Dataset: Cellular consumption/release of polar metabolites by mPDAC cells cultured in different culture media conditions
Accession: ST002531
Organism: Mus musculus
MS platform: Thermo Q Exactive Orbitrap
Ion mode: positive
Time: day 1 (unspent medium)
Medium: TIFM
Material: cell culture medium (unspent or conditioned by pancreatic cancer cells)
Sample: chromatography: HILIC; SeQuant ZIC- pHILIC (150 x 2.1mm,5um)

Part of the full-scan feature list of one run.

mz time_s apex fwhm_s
315.159 263 6.0e4 15
198.026 263 5.9e4 15
250.052 263 5.4e4 12
90.055 263 4.8e4 50
360.324 263 4.2e4 58
216.124 263 4.1e4 75
227.176 263 3.8e4 28
395.278 263 3.7e4 63
226.129 264 3.0e5 17
156.088 264 1.6e5 15
319.052 264 7.1e4 10
200.092 264 4.6e4 17
120.066 264 4.4e4 18
106.046 264 4.4e4 66
154.062 264 4.3e4 11
170.129 265 5.6e4 82
398.233 265 4.9e4 50
213.114 265 4.8e4 80
168.150 266 8.4e4 79
212.087 266 6.5e4 23
231.084 266 6.2e4 18
219.135 268 2.0e5 16
281.116 268 6.9e4 16
419.316 268 5.1e4 40
247.017 268 4.7e4 15
197.151 268 4.4e4 33
155.082 268 3.8e4 53
207.025 269 2.3e5 13
145.098 269 1.2e5 82
237.137 269 9.1e4 17
494.212 269 6.2e4 17
104.074 269 5.5e4 42
465.075 269 5.0e4 17
172.206 269 4.5e4 15
662.505 269 3.7e4 12
282.127 270 7.1e5 16
206.082 270 2.0e5 15
281.202 270 1.1e5 22
205.074 270 9.0e4 12
70.780 270 8.3e4 15
386.101 270 8.3e4 12
378.072 270 7.5e4 15
386.327 270 5.0e4 44
277.135 270 4.8e4 12
201.113 270 4.1e4 73
865.324 270 3.9e4 22
181.109 271 6.8e5 16
387.097 271 2.4e5 17
130.065 271 9.3e4 18
163.098 271 7.8e4 12
159.496 271 5.7e4 29
145.067 271 4.5e4 21
141.066 271 4.1e4 57
278.138 272 5.1e5 18
283.107 272 1.7e5 18
328.131 272 1.5e5 17
323.176 272 1.0e5 16
281.123 272 8.2e4 16
174.113 272 5.8e4 28
145.061 272 4.9e4 12
372.079 272 4.2e4 7
177.124 274 1.1e5 17
283.144 274 6.3e4 12
283.137 275 1.1e5 19
141.103 275 4.7e4 41
167.093 275 4.6e4 28
137.046 275 4.5e4 38
434.245 275 3.7e4 15
183.116 277 5.5e4 18
243.135 277 4.3e4 33
178.108 279 1.8e5 17
229.098 279 4.5e4 17
198.135 279 4.3e4 33
173.092 279 4.0e4 13
74.097 280 9.3e5 98
232.155 280 2.2e5 25
177.116 280 4.6e4 13
185.105 281 4.9e4 15
268.151 281 4.3e4 18
282.166 283 1.4e5 17
166.090 285 3.6e5 13
268.143 285 1.3e5 13
250.140 285 1.2e5 16
139.018 285 5.9e4 40
264.145 285 4.4e4 25
141.073 287 1.3e5 6
249.135 287 4.1e4 41
120.066 287 3.7e4 16
327.125 288 1.0e5 18
326.127 288 5.7e4 11
165.105 288 4.1e4 15
245.195 288 4.0e4 11
324.126 289 2.0e5 16
162.105 289 1.5e5 16
182.106 289 1.5e5 18
326.197 289 6.2e4 17
119.100 289 5.8e4 13
141.086 289 5.4e4 12
141.094 289 4.5e4 15
124.052 289 4.0e4 10
74.079 289 3.9e4 11
140.076 291 6.7e5 15
115.087 291 1.8e5 15
330.203 291 4.8e4 84
164.137 291 4.1e4 24
142.076 292 3.3e5 16
142.086 292 1.1e5 15
164.121 292 9.4e4 15
146.082 292 5.7e4 27
165.079 292 4.7e4 8
152.057 292 4.2e4 17
292.015 292 4.1e4 76
163.108 293 4.0e4 81
117.085 294 7.8e5 4
141.073 294 1.7e5 13
175.145 294 7.2e4 15
196.066 294 6.0e4 13
103.087 295 5.6e4 78
212.106 295 4.4e4 12
318.301 295 4.2e4 23
134.027 297 4.8e5 13
206.123 297 2.4e5 12
156.139 297 1.1e5 37
158.118 297 5.9e4 18
401.248 297 4.3e4 70
120.104 298 3.5e5 6
258.171 298 1.0e5 13
144.928 298 5.6e4 75
90.055 298 5.1e4 28
137.037 298 4.3e4 11
246.134 298 4.1e4 75
181.109 299 1.0e6 14
700.628 299 1.2e5 110
158.093 299 8.8e4 16
137.108 299 4.8e4 80
133.064 299 4.7e4 12
234.186 299 4.5e4 44
257.223 299 3.9e4 8
186.113 299 3.8e4 74
86.071 300 3.4e5 5
512.417 300 7.2e4 21
138.092 300 5.8e4 17
210.134 302 1.9e5 17
246.243 302 7.8e4 88
274.275 303 2.8e5 88
115.123 303 1.3e5 58
648.463 303 1.0e5 6
496.422 303 9.4e4 10
134.118 303 7.8e4 7
540.448 303 7.7e4 7
211.170 303 5.3e4 80
179.064 303 5.3e4 7
114.080 304 5.6e5 14
638.017 304 1.9e5 8
354.337 304 1.5e5 129
283.166 304 1.2e5 4
164.067 304 1.1e5 61
174.149 304 1.0e5 6
254.139 304 8.9e4 11
201.160 304 8.4e4 7
98.855 304 8.3e4 5
260.888 304 8.1e4 8
114.057 305 6.9e5 8
114.077 305 6.4e5 14
394.353 305 1.9e5 30
117.075 305 1.6e5 17
154.045 305 1.5e5 36
424.364 305 1.3e5 13
526.432 305 1.2e5 10
322.911 305 1.1e5 40
85.261 305 8.9e4 17
79.115 305 8.9e4 11
195.089 305 8.1e4 7
451.402 306 7.5e5 19
114.060 306 5.4e5 11
117.081 306 4.6e5 8
342.208 306 3.3e5 12
117.079 306 2.9e5 12
177.075 306 2.7e5 16
662.498 306 1.3e5 8
216.327 306 1.1e5 36
172.097 306 1.1e5 12
159.495 306 1.0e5 13
136.105 306 1.0e5 17
300.202 306 9.8e4 18
247.167 306 9.6e4 8
119.963 306 8.9e4 15
117.094 306 8.4e4 6
903.639 306 7.9e4 11
155.093 307 7.8e5 14
117.090 307 6.5e5 14
117.089 307 4.7e5 14
183.116 307 3.8e5 15
423.995 307 3.6e5 7
228.145 307 2.4e5 19
249.108 307 1.9e5 14
159.559 307 1.5e5 15
229.139 307 1.3e5 17
99.431 307 1.2e5 15
252.126 307 1.2e5 8
384.582 307 1.1e5 18
380.338 307 1.1e5 10
271.362 307 1.0e5 32
184.731 307 1.0e5 16
165.625 307 1.0e5 13
85.236 307 9.7e4 12
179.951 307 9.5e4 13
109.809 307 9.1e4 29
158.611 307 8.7e4 21
130.864 307 8.3e4 18
155.739 307 8.2e4 20
161.097 307 7.7e4 77
74.248 307 7.6e4 11
341.255 307 7.0e4 20
75.486 307 6.8e4 16
207.125 309 9.3e5 225
128.954 309 4.8e5 58
231.141 309 4.2e5 11
158.030 309 1.7e5 12
662.513 309 1.6e5 13
440.386 309 1.6e5 62
400.888 309 1.4e5 24
159.441 309 1.3e5 21
217.015 309 1.3e5 8
504.345 309 1.3e5 17
245.196 309 1.3e5 16
99.043 309 1.2e5 18
92.482 309 1.2e5 17
170.129 309 1.1e5 16
119.329 309 1.1e5 14
237.908 309 1.1e5 18
232.649 309 1.1e5 18
135.115 309 1.1e5 16
104.427 309 1.0e5 16
108.151 309 1.0e5 17
312.402 309 9.4e4 8
85.241 309 9.4e4 24
98.865 309 9.2e4 13
144.157 309 8.9e4 20
329.140 309 8.1e4 14
162.563 309 7.9e4 13
98.868 309 7.7e4 8
176.484 309 7.5e4 16
71.804 309 7.2e4 25
80.151 309 6.9e4 26
85.219 309 6.6e4 5
81.562 309 6.5e4 20
352.199 310 7.5e5 19
159.499 310 3.4e5 14
528.272 310 2.6e5 16
246.115 310 2.1e5 17
218.139 310 2.0e5 18
454.421 310 1.8e5 17
753.782 310 1.6e5 32
355.217 310 1.5e5 19
86.097 310 1.4e5 13
97.533 310 1.2e5 11
133.073 310 1.1e5 17
173.115 310 1.1e5 6
112.087 310 1.1e5 12
256.783 310 1.0e5 8
437.018 310 1.0e5 11
464.444 310 1.0e5 10
320.607 310 9.8e4 17
197.556 310 9.7e4 19
395.814 310 9.0e4 17
211.764 310 8.6e4 20
82.647 310 8.6e4 17
89.217 310 8.2e4 32
152.945 310 7.9e4 12
118.082 311 8.8e5 13
114.076 311 5.6e5 11
241.155 311 5.3e5 266
116.079 311 4.8e5 15
139.067 311 3.5e5 18
424.007 311 3.4e5 12
114.035 311 3.1e5 8
184.097 311 2.5e5 19
89.090 311 2.4e5 14
384.323 311 2.3e5 126
188.445 311 1.9e5 10
324.092 311 1.7e5 18
294.447 311 1.4e5 13
469.813 311 1.2e5 31
192.273 311 1.1e5 20
211.138 311 1.1e5 20
121.901 311 9.6e4 15
301.952 311 9.4e4 12
90.043 311 9.2e4 10
205.905 311 9.1e4 7
102.128 311 8.7e4 20
128.709 311 8.5e4 20
287.220 311 8.0e4 38
566.677 311 7.5e4 18
184.109 311 7.5e4 14
114.078 312 8.3e5 11
114.054 312 6.9e5 12
228.173 312 5.5e5 15
336.196 312 3.3e5 10
117.091 312 2.3e5 15
177.069 312 1.7e5 20
158.112 312 1.7e5 18
350.419 312 1.2e5 17
98.952 312 1.1e5 13
188.445 312 9.8e4 24
111.163 312 9.6e4 11
115.618 312 8.9e4 8
86.420 312 8.7e4 17
189.149 312 8.5e4 47
78.099 312 6.2e4 12
202.108 313 6.0e5 21
99.055 313 3.5e5 13
218.176 313 3.2e5 20
91.113 313 2.7e5 16
251.131 313 1.6e5 12
408.369 313 1.3e5 18
114.015 313 1.2e5 15
586.855 313 1.1e5 26
74.852 313 9.4e4 30
114.044 315 1.2e5 19
242.100 316 7.6e5 26
358.155 316 1.4e5 14
90.055 316 1.1e5 11
388.343 316 9.4e4 8
360.180 316 6.8e4 6
332.331 317 8.9e4 12
246.099 317 7.8e4 14
198.088 318 4.0e5 17
261.113 318 8.2e4 10
332.186 319 1.5e5 37
161.097 319 1.1e5 30
172.097 319 9.9e4 30
211.170 319 6.3e4 8
192.160 319 6.2e4 7
325.155 321 2.5e5 26
350.327 321 8.9e4 30
146.118 321 8.6e4 16
186.113 321 8.3e4 20
701.631 321 7.4e4 8
164.137 321 6.2e4 8
245.096 322 6.6e5 18
166.106 322 3.2e5 7
153.142 322 3.1e5 16
512.417 322 1.1e5 8
416.216 322 1.1e5 33
328.174 322 1.0e5 10
250.043 322 9.8e4 20
253.196 322 9.1e4 6
224.129 322 7.4e4 8
281.169 322 6.0e4 17
212.165 322 4.9e4 6
227.085 323 1.6e5 20
210.088 323 9.7e4 32
103.087 323 8.3e4 8
149.024 323 7.9e4 6
147.081 323 7.2e4 25
104.062 323 7.1e4 5
278.249 323 6.5e4 8
193.134 324 2.3e5 47
244.064 324 1.9e5 18
158.118 324 1.7e5 19
225.124 324 8.9e4 26
386.328 324 7.7e4 7
667.953 324 7.4e4 8
213.160 324 7.1e4 12
136.097 324 6.8e4 28
142.123 324 6.5e4 22
187.108 324 6.3e4 25
173.129 324 6.0e4 8
138.103 324 5.2e4 8
79.115 324 5.1e4 18
113.828 324 5.1e4 14
166.098 325 7.7e5 95
166.066 325 5.0e5 7
103.054 325 3.3e5 8
131.091 325 2.5e5 26
410.175 325 2.4e5 8
166.061 325 1.9e5 13
91.054 325 1.6e5 8
120.077 325 1.3e5 11
826.717 325 1.3e5 23
107.049 325 1.2e5 12
245.077 325 1.2e5 14
155.107 325 1.1e5 33
385.198 325 1.1e5 12
171.139 325 1.0e5 6
240.171 325 1.0e5 28
800.710 325 1.0e5 23
392.288 325 9.8e4 32
134.081 325 8.8e4 16
268.105 325 8.4e4 19
341.173 325 8.3e4 10
158.093 325 8.1e4 27
384.585 325 7.7e4 20
164.092 325 7.6e4 24
201.088 325 7.4e4 20
168.123 325 7.1e4 25
267.078 325 6.9e4 6
130.062 325 5.9e4 10
551.407 325 5.9e4 10
